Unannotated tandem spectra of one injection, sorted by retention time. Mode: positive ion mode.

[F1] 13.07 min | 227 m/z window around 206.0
(55.0546, 533),(67.0544, 505),(69.0700, 235),(79.0591, 182),(81.0773, 523),(83.0931, 406),(91.0595, 200),(95.0899, 999),(100.1156, 719),(109.1013, 513)

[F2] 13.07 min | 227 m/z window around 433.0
(55.0546, 999),(82.0727, 122),(83.0568, 117),(83.0931, 289),(98.9877, 368),(100.0792, 104),(100.1156, 850),(111.0442, 150),(182.1542, 163),(210.1491, 221)

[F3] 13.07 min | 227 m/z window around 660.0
(55.0546, 113),(83.0931, 139),(100.1156, 999),(101.1178, 67),(111.0442, 115),(128.0707, 122),(139.0867, 75),(182.1542, 474),(209.1651, 210),(210.1491, 326)

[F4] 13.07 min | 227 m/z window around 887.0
(89.0659, 232),(96.9253, 296),(112.8959, 393),(128.9537, 999),(144.9277, 251),(155.0705, 364),(164.9209, 465),(209.1653, 270),(210.1492, 436),(261.1442, 589)

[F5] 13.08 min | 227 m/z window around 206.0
(55.0546, 534),(67.0544, 464),(69.0701, 228),(81.0773, 488),(83.0931, 470),(91.0595, 226),(95.0899, 999),(97.1046, 181),(100.1156, 883),(109.1013, 520)

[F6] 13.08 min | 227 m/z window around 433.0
(55.0546, 999),(82.0727, 127),(83.0567, 123),(83.0931, 287),(98.9876, 369),(100.0792, 110),(100.1156, 918),(111.0442, 149),(182.1542, 182),(210.1491, 220)

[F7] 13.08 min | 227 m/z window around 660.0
(55.0546, 108),(83.0931, 147),(100.1156, 999),(101.1179, 66),(111.0442, 126),(128.0707, 127),(139.0867, 68),(182.1542, 485),(209.1651, 199),(210.1491, 310)

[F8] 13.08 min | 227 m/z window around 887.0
(89.0659, 267),(96.9253, 323),(112.8959, 438),(128.9537, 999),(144.9278, 264),(155.0705, 269),(164.9209, 545),(209.1653, 298),(210.1493, 449),(261.1442, 634)

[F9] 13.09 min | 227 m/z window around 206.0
(55.0546, 447),(67.0544, 394),(69.0701, 207),(79.0591, 155),(81.0774, 465),(83.0932, 358),(91.0595, 207),(95.0900, 848),(100.1156, 999),(109.1014, 446)

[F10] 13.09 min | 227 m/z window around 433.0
(55.0546, 999),(82.0727, 125),(83.0567, 113),(83.0931, 288),(98.9877, 375),(100.0792, 115),(100.1156, 942),(111.0442, 149),(182.1543, 186),(210.1491, 230)

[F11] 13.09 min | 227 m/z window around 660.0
(55.0546, 101),(83.0931, 144),(100.1156, 999),(101.1179, 65),(111.0442, 126),(128.0707, 125),(139.0868, 73),(182.1542, 496),(209.1651, 211),(210.1491, 328)

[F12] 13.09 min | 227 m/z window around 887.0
(89.0660, 261),(96.9253, 388),(100.1157, 229),(112.8960, 499),(128.9538, 999),(144.9278, 263),(164.9209, 487),(209.1654, 300),(210.1493, 415),(261.1442, 555)

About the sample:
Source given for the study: Air samples (PM2.5)
MS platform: Q Exactive HF-X
Preparation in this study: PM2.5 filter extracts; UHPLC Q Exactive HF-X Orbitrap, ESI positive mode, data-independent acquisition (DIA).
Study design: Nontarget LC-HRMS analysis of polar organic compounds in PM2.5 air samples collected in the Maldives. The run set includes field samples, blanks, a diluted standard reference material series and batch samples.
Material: PM2.5 air sample
Setting: ambient air, Maldives
Method: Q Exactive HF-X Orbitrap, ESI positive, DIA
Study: MCOH LC-Orbitrap HRMS ESI+ POC Dataset
Tags: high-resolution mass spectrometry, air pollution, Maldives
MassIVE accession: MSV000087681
